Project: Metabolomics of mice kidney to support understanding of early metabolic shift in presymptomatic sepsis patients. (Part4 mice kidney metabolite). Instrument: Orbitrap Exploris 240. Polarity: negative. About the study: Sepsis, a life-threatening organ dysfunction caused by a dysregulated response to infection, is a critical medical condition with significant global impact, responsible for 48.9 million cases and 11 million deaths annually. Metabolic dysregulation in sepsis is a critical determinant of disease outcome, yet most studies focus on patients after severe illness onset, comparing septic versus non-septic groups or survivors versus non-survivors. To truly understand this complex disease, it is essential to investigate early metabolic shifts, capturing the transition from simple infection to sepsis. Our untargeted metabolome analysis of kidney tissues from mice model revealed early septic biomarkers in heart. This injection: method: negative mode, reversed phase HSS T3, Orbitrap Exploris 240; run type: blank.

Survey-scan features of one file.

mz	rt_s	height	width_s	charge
191.867	69	4.4e4	9	-
180.813	69	4.4e4	3	-
217.851	69	3.8e4	5	-
171.820	69	2.4e4	3	-
283.856	69	6.7e4	10	-
176.817	69	4.0e4	3	-
339.838	69	3.9e4	3	-
141.868	70	6.6e4	7	-
142.947	70	3.0e4	31	-
224.921	71	1.1e5	4	-
189.858	71	1.1e5	4	-
244.884	71	1.1e5	3	-
197.890	71	8.7e4	4	-
234.856	71	8.2e4	4	-
214.880	71	8.2e4	5	-
214.893	71	7.7e4	4	-
153.900	71	7.5e4	4	-
215.926	71	7.5e4	4	-
106.944	71	6.6e4	3	-
222.830	71	5.3e4	4	-
207.919	71	5.0e4	4	-
145.062	71	4.9e4	3	-
88.933	71	4.9e4	4	-
224.827	71	4.5e4	7	-
124.891	71	4.4e4	3	-
195.907	71	4.0e4	4	-
143.865	71	3.9e4	9	-
152.905	71	3.7e4	4	-
197.852	71	3.6e4	2	-
168.887	71	3.6e4	3	-
142.876	71	3.4e4	7	-
159.887	71	3.3e4	4	-
269.906	71	3.3e4	2	-
195.855	71	3.1e4	2	-
161.885	71	2.9e4	4	-
528.783	71	2.9e4	3	-
199.887	71	2.5e4	5	-
191.855	71	2.5e4	3	-
262.973	72	8.9e4	3	-
134.988	72	8.5e4	9	-
242.916	72	6.4e4	3	-
252.945	72	4.6e4	3	-
163.929	72	4.4e4	4	-
162.933	72	3.9e4	4	-
132.923	72	3.1e4	3	-
673.705	72	2.9e4	3	-
131.083	72	4.8e4	2	-
217.976	72	2.8e4	3	-
160.935	73	6.7e4	2	-
146.046	73	5.9e4	3	-
251.002	73	4.1e4	3	-
249.994	73	4.0e4	3	-
143.932	73	3.5e4	3	-
229.882	74	1.3e5	3	-
158.012	74	1.2e5	3	-
195.904	74	1.1e5	5	1
176.979	74	9.0e4	5	-
249.940	74	8.6e4	3	-
222.985	74	8.4e4	4	-
231.879	74	7.9e4	3	-
104.021	74	7.3e4	3	-
228.886	74	7.1e4	3	-
241.908	74	6.7e4	4	-
205.932	74	5.9e4	4	-
238.914	74	5.8e4	3	-
179.015	74	5.6e4	3	-
220.986	74	5.4e4	3	-
230.883	74	5.0e4	3	-
184.879	74	5.0e4	4	-
178.018	74	4.0e4	3	-
194.907	74	3.7e4	4	-
221.851	74	3.6e4	4	-
251.938	74	3.3e4	4	-
223.849	74	3.3e4	5	-
219.990	74	3.2e4	3	-
151.914	74	3.0e4	4	-
195.921	74	2.8e4	3	-
221.988	74	2.5e4	4	-
148.984	74	2.4e4	4	-
175.983	74	2.4e4	4	-
194.990	75	4.1e4	4	-
119.908	77	9.0e4	3	-
210.879	77	6.1e4	13	-
240.872	77	6.0e4	8	-
101.934	77	3.8e4	3	-
203.889	77	3.6e4	8	-
134.895	77	3.2e4	6	-
99.926	77	2.5e4	9	-
248.904	78	9.7e4	13	-
320.019	78	3.3e4	3	-
319.011	78	9.2e4	3	-
102.934	78	7.5e4	14	-
273.005	78	6.6e4	3	-
274.013	78	5.3e4	3	-
305.870	78	2.5e4	19	-
229.015	78	2.4e4	3	-
267.887	79	3.6e4	7	-
293.885	80	9.9e4	8	-
158.908	80	4.8e4	13	-
212.877	80	2.5e4	13	-
265.890	81	1.0e5	7	-
275.919	81	9.8e4	8	-
283.856	81	8.1e4	7	-
295.882	81	4.6e4	7	-
257.857	81	3.4e4	21	-
130.936	81	3.3e4	13	-
195.907	81	3.2e4	7	-
660.709	81	2.5e4	13	-
205.936	81	4.8e4	181	-
208.935	81	3.2e4	11	-
283.105	81	2.7e4	2	-
179.928	82	1.1e5	3	-
225.933	82	3.9e4	3	-
181.925	82	3.4e4	3	-
349.868	83	7.5e4	5	-
189.957	83	6.0e4	3	-
197.890	83	5.4e4	7	-
145.941	83	5.1e4	43	-
209.927	83	3.6e4	11	-
346.865	83	3.5e4	59	-
163.929	83	3.5e4	6	-
308.864	83	2.9e4	16	-
152.979	83	2.8e4	10	-
204.897	83	2.5e4	5	-
128.878	83	1.3e5	4	-
134.988	83	1.2e5	18	-
172.868	83	9.4e4	7	-
257.914	83	7.5e4	8	-
210.885	83	7.5e4	5	-
138.907	83	7.3e4	5	-
339.838	83	6.7e4	5	-
315.085	83	6.5e4	3	-
98.907	83	6.1e4	6	-
212.882	83	5.5e4	5	-
248.887	83	5.2e4	6	-
189.858	83	5.1e4	5	-
326.830	83	4.9e4	8	-
258.916	83	4.5e4	5	-
92.920	83	4.5e4	4	-
210.950	83	4.3e4	5	-
360.082	83	4.3e4	3	-
153.900	83	4.1e4	6	-
297.042	83	4.1e4	3	-
246.955	83	4.1e4	3	-
193.877	83	4.0e4	5	-
138.860	83	3.4e4	8	-
240.855	83	3.3e4	5	-
175.942	83	3.1e4	4	-
185.947	83	2.9e4	13	-
150.983	83	2.8e4	14	-
232.764	83	2.8e4	8	-
143.952	83	2.7e4	10	-
256.955	84	1.0e5	7	-
164.836	84	1.0e5	5	-
187.861	84	9.9e4	5	-
159.869	84	7.8e4	6	-
183.848	84	6.2e4	6	-
185.845	84	5.5e4	5	-
238.858	84	4.5e4	5	-
149.887	84	3.5e4	7	-
228.960	84	3.4e4	7	-
195.913	84	2.6e4	5	-
344.866	85	8.4e4	15	1
334.838	85	4.6e4	8	-
267.848	85	3.5e4	19	-
185.884	85	2.9e4	17	-
159.887	85	2.6e4	5	-
174.829	85	2.5e4	7	-
242.852	85	2.5e4	16	-
237.924	85	2.4e4	5	-
343.995	86	6.9e4	19	1
246.965	86	4.2e4	18	-
416.797	87	2.8e4	28	-
255.822	87	6.7e4	16	-
123.878	89	1.2e5	7	-
163.897	89	3.8e4	7	-
232.859	89	3.6e4	57	-
121.905	89	3.2e4	7	-
177.845	90	3.9e4	19	-
216.871	90	4.2e4	8	-
119.908	93	1.2e5	7	-
275.919	93	1.2e5	154	-
91.912	93	1.1e5	155	-
123.878	93	1.1e5	13	-
315.864	93	1.1e5	4	-
101.934	93	1.0e5	3	-
220.909	93	1.0e5	31	-
102.934	93	7.6e4	16	-
157.863	93	7.5e4	152	-
240.872	93	7.0e4	39	-
115.921	93	6.7e4	6	-
461.795	93	6.4e4	13	1
295.882	93	6.2e4	29	-
469.781	93	6.1e4	4	-
122.894	93	5.9e4	178	-
99.926	93	5.6e4	3	-
500.784	93	5.6e4	152	-
130.937	93	5.5e4	6	-
159.894	93	5.5e4	4	-
156.895	93	4.7e4	4	-
203.890	93	4.6e4	31	-
191.936	93	4.4e4	4	-
342.825	93	4.3e4	7	-
261.851	93	4.1e4	7	-
147.947	93	4.1e4	3	-
158.893	93	3.0e4	4	-
158.939	93	2.8e4	8	-
164.895	93	2.7e4	4	-
244.884	93	2.7e4	55	-
188.888	93	2.6e4	5	-
242.887	93	9.5e4	153	-
463.794	93	8.1e4	31	1
162.893	93	7.3e4	5	-
498.785	93	7.1e4	37	-
160.893	93	5.0e4	4	-
213.918	93	3.2e4	14	-
114.918	93	3.0e4	27	-
190.888	93	3.0e4	6	-
161.894	93	2.6e4	9	-
299.919	94	2.6e4	13	-
178.880	95	3.6e4	21	-
265.890	101	1.1e5	154	-
267.887	101	4.5e4	153	-
128.871	101	3.2e4	97	-
208.934	101	2.4e4	23	-
184.856	104	2.8e4	45	-
119.908	107	1.2e5	3	-
115.921	107	5.3e4	4	-
101.934	107	5.1e4	4	-
130.936	107	5.0e4	4	-
134.895	107	4.5e4	5	-
142.914	107	3.0e4	11	-
218.868	107	2.9e4	11	-
145.941	107	6.0e4	59	-
171.879	112	6.7e4	153	-
285.853	112	6.2e4	152	-
187.861	114	4.1e4	12	-
283.856	115	1.1e5	145	-
177.957	115	3.1e4	25	-
200.851	115	2.8e4	40	-
167.928	115	2.5e4	32	-
257.819	116	7.0e4	59	-
165.844	117	9.5e4	155	-
255.822	117	7.8e4	27	-
228.846	118	1.0e5	155	-
230.843	118	6.6e4	113	-
199.805	118	6.2e4	58	-
265.094	118	3.8e4	2	-
218.869	118	3.4e4	8	-
102.934	121	7.4e4	4	-
221.947	121	5.8e4	38	-
211.918	121	4.2e4	31	-
257.857	121	3.6e4	145	-
320.864	122	2.9e4	34	-
212.882	123	2.8e4	35	-
171.947	126	1.3e5	4	-
213.889	126	5.7e4	4	-
201.957	126	5.3e4	5	-
215.886	126	4.4e4	4	-
223.918	126	3.7e4	4	-
157.968	126	3.2e4	4	-
233.947	126	2.9e4	5	-
379.877	126	2.5e4	3	-
211.831	129	3.0e4	55	-
203.844	130	4.5e4	63	-
215.067	130	3.0e4	5	-
102.934	135	6.9e4	4	-
101.934	136	1.2e5	3	-
115.921	136	9.8e4	3	-
99.926	136	8.0e4	5	-
163.897	136	8.0e4	3	-
134.895	136	7.5e4	3	-
130.936	136	7.0e4	4	-
121.904	136	4.9e4	5	-
98.939	136	4.8e4	4	-
142.914	136	4.8e4	3	-
241.914	136	4.5e4	5	-
147.947	136	3.9e4	7	-
202.929	136	3.1e4	7	-
127.942	136	3.0e4	5	-
83.931	136	2.5e4	4	-
200.859	136	2.4e4	5	-
123.878	137	1.2e5	104	-
218.867	137	3.6e4	76	-
208.934	137	3.4e4	9	-
173.876	138	3.9e4	154	-
102.934	141	9.1e4	6	-
208.934	142	2.5e4	9	-
102.934	143	8.8e4	9	-
217.871	143	3.6e4	154	-
255.861	144	4.3e4	74	-
218.869	145	3.2e4	14	-
660.709	145	3.0e4	153	-
216.871	146	4.8e4	38	-
145.881	149	7.3e4	156	-
126.874	149	4.9e4	156	-
208.934	150	2.4e4	19	-
192.929	153	5.0e4	154	-
93.909	154	3.8e4	100	-
133.907	157	1.2e5	24	-
300.903	157	1.0e5	4	-
292.871	157	7.2e4	4	-
227.960	157	6.7e4	5	-
244.963	157	6.7e4	4	-
234.934	157	5.9e4	5	-
220.936	157	5.9e4	4	-
256.894	157	5.2e4	5	-
275.907	157	5.0e4	4	-
208.910	157	5.0e4	4	-
210.958	157	4.9e4	4	-
262.015	157	4.9e4	5	-
345.966	157	4.7e4	4	-
373.890	157	4.2e4	4	-
260.934	157	4.1e4	4	-
256.963	157	4.0e4	5	-
330.917	157	3.5e4	4	-
250.905	157	3.3e4	4	-
311.883	157	3.0e4	3	-
244.004	157	2.8e4	4	-
693.747	157	2.6e4	4	-
270.911	157	2.5e4	4	-
385.891	157	2.4e4	5	-
217.931	158	5.3e4	4	-
309.989	158	5.2e4	3	-
290.010	158	3.9e4	4	-
210.907	158	3.4e4	4	-
322.940	158	2.9e4	4	-
312.912	158	2.8e4	4	-
344.887	158	2.5e4	4	-
145.941	162	5.2e4	19	-
210.879	166	8.3e4	154	-
332.796	166	2.5e4	17	-
142.914	166	2.7e4	5	-
169.907	167	7.5e4	167	-
102.934	167	7.5e4	6	-
159.860	167	4.1e4	154	-
195.907	168	4.4e4	82	-
218.869	173	2.8e4	11	-
214.893	175	2.5e4	81	-
102.934	177	8.3e4	11	-
98.907	177	3.0e4	11	-
136.905	177	2.5e4	30	-
599.717	177	2.5e4	32	-
455.787	178	4.1e4	154	-
611.718	178	4.0e4	81	-
308.864	178	3.3e4	13	-
208.934	180	2.8e4	40	-
102.934	185	7.1e4	5	-
102.934	191	7.7e4	6	-
484.789	192	3.5e4	20	-
218.867	192	3.1e4	20	-
145.941	195	6.0e4	32	-
171.904	196	2.7e4	82	-
181.907	196	3.7e4	21	-
228.897	196	3.1e4	104	-
137.036	200	5.5e4	5	-
102.934	209	7.9e4	12	-
218.868	209	3.2e4	42	-
453.786	212	6.8e4	121	1
145.941	212	4.2e4	4	-
654.720	212	3.9e4	20	-
145.941	216	4.7e4	5	-
657.716	218	3.9e4	72	-
123.878	219	1.2e5	32	-
216.870	219	3.8e4	36	-
141.913	220	6.8e4	157	-
102.934	223	7.5e4	4	-
466.792	224	3.6e4	38	-
646.686	224	3.1e4	81	-
556.719	224	2.5e4	23	-
208.934	226	2.6e4	38	-
309.856	227	4.8e4	154	-
212.877	227	2.9e4	81	-
102.934	228	7.3e4	6	-
151.897	229	3.8e4	123	-
216.872	229	3.3e4	8	-
119.908	230	1.2e5	3	-
115.921	230	6.5e4	3	-
163.897	230	5.7e4	3	-
101.934	230	5.5e4	4	-
130.936	230	4.4e4	5	-
99.926	230	4.3e4	3	-
117.929	230	4.2e4	136	-
134.895	230	3.7e4	6	-
147.947	230	2.9e4	3	-
98.939	230	2.8e4	5	-
157.872	231	1.2e5	5	-
145.941	233	5.0e4	38	-
224.921	233	3.0e4	82	-
85.947	235	1.1e5	6	-
119.908	235	1.0e5	4	-
115.921	235	5.0e4	5	-
163.897	235	4.8e4	3	-
130.936	235	4.2e4	8	-
134.895	235	3.6e4	4	-
121.905	235	3.0e4	7	-
502.780	236	2.4e4	5	-
216.870	239	4.0e4	20	-
232.931	240	8.9e4	8	-
274.859	240	8.0e4	209	-
